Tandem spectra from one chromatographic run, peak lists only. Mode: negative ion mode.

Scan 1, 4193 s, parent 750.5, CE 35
> 690.5 100
> 689.9 66
> 688.9 5

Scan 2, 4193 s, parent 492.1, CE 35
> 456.2 100
> 454.2 49
> 455.4 20
> 295.3 11
> 457.3 2

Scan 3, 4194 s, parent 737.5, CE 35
> 687.6 100

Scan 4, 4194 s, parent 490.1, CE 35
> 454.2 100
> 452.2 2

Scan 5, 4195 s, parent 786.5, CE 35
> 699.4 100
> 419.4 13
> 283.4 6
> 417.4 5
> 415.3 4
> 281.4 4
> 437.3 3
> 279.3 3

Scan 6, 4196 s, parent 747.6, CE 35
> 689.7 100
> 689.1 49
> 687.6 4

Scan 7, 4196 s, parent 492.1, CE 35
> 456.2 100
> 454.2 42
> 455.2 19
> 295.2 8
> 457.2 2
> 418.3 2

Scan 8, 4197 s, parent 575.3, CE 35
> 531.2 100
> 559.2 7
> 407.3 4
> 533.0 4
> 295.5 4
> 397.5 3
> 523.4 3
> 470.5 2
> 543.5 2

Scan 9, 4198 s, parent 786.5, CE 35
> 699.4 100
> 419.3 13
> 283.3 8
> 417.3 7
> 415.3 4
> 437.4 4
> 281.3 3
> 279.3 2

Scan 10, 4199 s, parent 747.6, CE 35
> 689.6 100
> 688.9 16
> 688.0 6

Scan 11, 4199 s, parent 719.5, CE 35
> 659.6 100

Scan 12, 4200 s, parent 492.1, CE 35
> 456.2 100
> 454.2 59
> 455.6 31
> 295.2 5
> 445.4 3
> 457.2 2

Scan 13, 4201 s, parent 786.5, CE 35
> 699.4 100
> 419.3 15
> 417.3 7
> 283.3 4
> 415.3 4
> 437.3 3
> 281.4 3
> 279.2 2

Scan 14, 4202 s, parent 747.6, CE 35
> 689.6 100
> 688.8 26
> 687.9 4

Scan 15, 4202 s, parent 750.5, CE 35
> 692.5 100
> 691.7 40
> 690.6 10
> 702.6 4

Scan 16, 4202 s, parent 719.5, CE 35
> 659.6 100

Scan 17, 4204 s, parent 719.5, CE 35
> 659.6 100

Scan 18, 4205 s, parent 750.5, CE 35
> 692.5 100
> 691.5 17
> 690.5 7
> 659.6 3

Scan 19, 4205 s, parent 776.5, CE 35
> 717.6 100
> 716.5 33
> 687.7 11

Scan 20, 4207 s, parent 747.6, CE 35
> 688.6 100
> 687.6 24

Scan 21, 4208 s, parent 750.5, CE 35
> 691.5 100
> 690.5 48

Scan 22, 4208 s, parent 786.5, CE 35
> 699.4 100
> 700.4 63
> 419.4 14
> 417.3 6
> 283.3 5
> 415.3 4
> 437.4 3
> 420.3 3
> 281.3 3
> 279.3 2

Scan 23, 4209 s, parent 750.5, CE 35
> 692.6 100
> 691.6 52
> 690.5 8

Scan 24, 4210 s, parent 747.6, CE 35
> 687.6 100

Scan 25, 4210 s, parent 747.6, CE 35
> 688.7 100
> 687.6 9

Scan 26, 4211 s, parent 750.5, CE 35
> 691.5 100
> 690.5 54

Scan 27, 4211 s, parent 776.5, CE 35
> 716.5 100
> 688.4 3

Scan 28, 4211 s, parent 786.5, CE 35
> 699.5 100
> 700.5 60
> 419.3 17
> 283.3 7
> 420.3 7
> 417.2 6
> 437.2 4
> 415.3 4
> 281.4 4
> 418.3 3
> 438.4 3
> 284.2 2

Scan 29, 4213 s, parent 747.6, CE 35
> 687.5 100

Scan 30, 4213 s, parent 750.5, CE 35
> 690.5 100
> 689.8 50
> 688.9 3

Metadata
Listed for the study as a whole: food metagenome, blank sample
Instrument: LTQ-FT (Thermo Fisher Scientific)
Sample: organism: food metagenome; food: Bread
Study: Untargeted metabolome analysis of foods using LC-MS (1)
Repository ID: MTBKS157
